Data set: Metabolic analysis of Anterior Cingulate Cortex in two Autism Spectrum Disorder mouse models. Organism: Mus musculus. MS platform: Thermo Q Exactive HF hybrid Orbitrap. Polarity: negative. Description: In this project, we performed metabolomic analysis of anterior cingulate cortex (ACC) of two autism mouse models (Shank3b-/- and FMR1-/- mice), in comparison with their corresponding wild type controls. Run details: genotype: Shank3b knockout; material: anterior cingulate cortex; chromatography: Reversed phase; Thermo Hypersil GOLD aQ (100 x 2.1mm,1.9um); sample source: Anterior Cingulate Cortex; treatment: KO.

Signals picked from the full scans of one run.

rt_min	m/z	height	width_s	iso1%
2.50	234.914	1.4e5	3	-
2.51	355.910	2.3e5	68	-
2.52	211.929	1.3e5	271	-
2.52	412.934	3.6e5	270	-
2.52	413.932	2.2e5	82	-
2.52	116.951	1.9e5	1	-
2.52	221.959	7.9e5	301	-
2.52	447.904	2.8e5	218	-
2.53	217.004	8.6e5	315	-
2.53	191.984	8.2e5	454	-
2.53	236.043	2.2e5	1	-
2.53	237.978	2.0e5	171	-
2.54	174.955	4.7e5	280	-
2.54	318.030	1.4e5	8	-
2.54	177.969	9.4e5	304	-
2.55	236.036	2.2e5	2	-
2.55	373.918	1.3e5	164	-
2.56	275.021	1.3e5	8	-
2.56	274.024	1.1e5	7	-
2.57	236.040	3.0e5	9	-
2.58	116.951	2.1e5	3	-
2.58	234.988	1.6e5	35	-
2.59	235.905	2.2e5	3	-
2.59	234.908	1.4e5	3	-
2.60	238.969	9.3e5	454	-
2.60	368.928	6.4e5	259	-
2.61	116.931	2.4e5	3	-
2.62	372.919	1.9e5	241	-
2.63	166.051	2.8e5	13	-
2.63	235.045	1.4e5	4	-
2.63	235.912	2.6e5	6	-
2.63	234.914	1.6e5	8	-
2.64	285.272	1.1e5	558	-
2.65	448.901	2.8e5	215	-
2.65	116.907	2.0e5	4	-
2.66	476.095	4.2e5	12	-
2.68	116.952	2.0e5	9	-
2.68	245.984	1.9e5	301	-
2.73	446.906	1.2e5	66	-
2.74	234.990	1.4e5	32	-
2.75	287.995	3.9e5	294	-
2.75	116.931	2.3e5	2	-
2.76	236.039	2.8e5	15	-
2.76	116.952	2.0e5	4	-
2.76	235.912	2.1e5	2	-
2.76	234.914	1.5e5	2	-
2.77	271.941	9.7e5	319	-
2.78	235.906	2.3e5	4	-
2.78	234.908	1.4e5	4	-
2.80	116.923	2.3e5	2	-
2.81	116.953	1.7e5	4	-
2.82	208.951	5.7e5	360	-
2.82	176.971	1.5e5	292	-
2.82	285.889	2.1e5	290	-
2.85	116.931	2.4e5	2	-
2.85	236.036	2.2e5	2	-
2.85	207.953	1.2e5	272	-
2.88	116.953	1.6e5	5	-
2.89	235.985	2.5e5	41	-
2.89	234.910	1.7e5	16	-
2.89	236.035	1.3e5	2	-
2.91	235.988	2.4e5	51	-
2.93	116.931	2.4e5	3	-
2.93	234.914	1.5e5	2	-
2.93	235.912	2.4e5	1	-
2.93	236.043	2.3e5	2	-
2.93	116.907	1.7e5	2	-
2.94	211.920	4.3e5	313	-
2.99	236.043	2.1e5	3	-
3.02	116.906	2.3e5	6	-
3.03	116.951	2.2e5	4	-
3.03	267.158	1.1e5	2	-
3.05	116.923	3.0e5	2	-
3.05	116.931	2.9e5	3	-
3.05	235.045	1.2e5	4	-
3.06	267.154	3.4e5	2	-
3.06	266.998	3.2e5	2	11
3.06	116.953	2.4e5	2	-
3.06	116.907	2.1e5	2	-
3.06	234.914	1.4e5	2	-
3.09	116.951	2.4e5	4	-
3.11	234.989	1.4e5	15	-
3.11	235.912	2.2e5	7	-
3.12	101.061	6.2e5	39	-
3.14	267.156	3.9e5	4	-
3.14	116.907	2.6e5	3	-
3.14	236.039	2.7e5	9	-
3.15	196.903	1.3e5	28	-
3.16	267.087	4.0e5	18	-
3.16	158.894	2.5e5	248	-
3.16	143.072	2.3e5	588	-
3.16	235.906	2.1e5	4	-
3.17	385.011	2.0e5	18	-
3.17	267.147	2.0e5	4	-
3.18	267.061	3.0e5	5	-
3.19	392.996	1.9e5	17	-
3.19	112.052	5.8e5	118	-
3.19	267.152	5.0e5	9	10
3.19	235.041	1.7e5	9	-
3.20	430.019	1.8e5	16	-
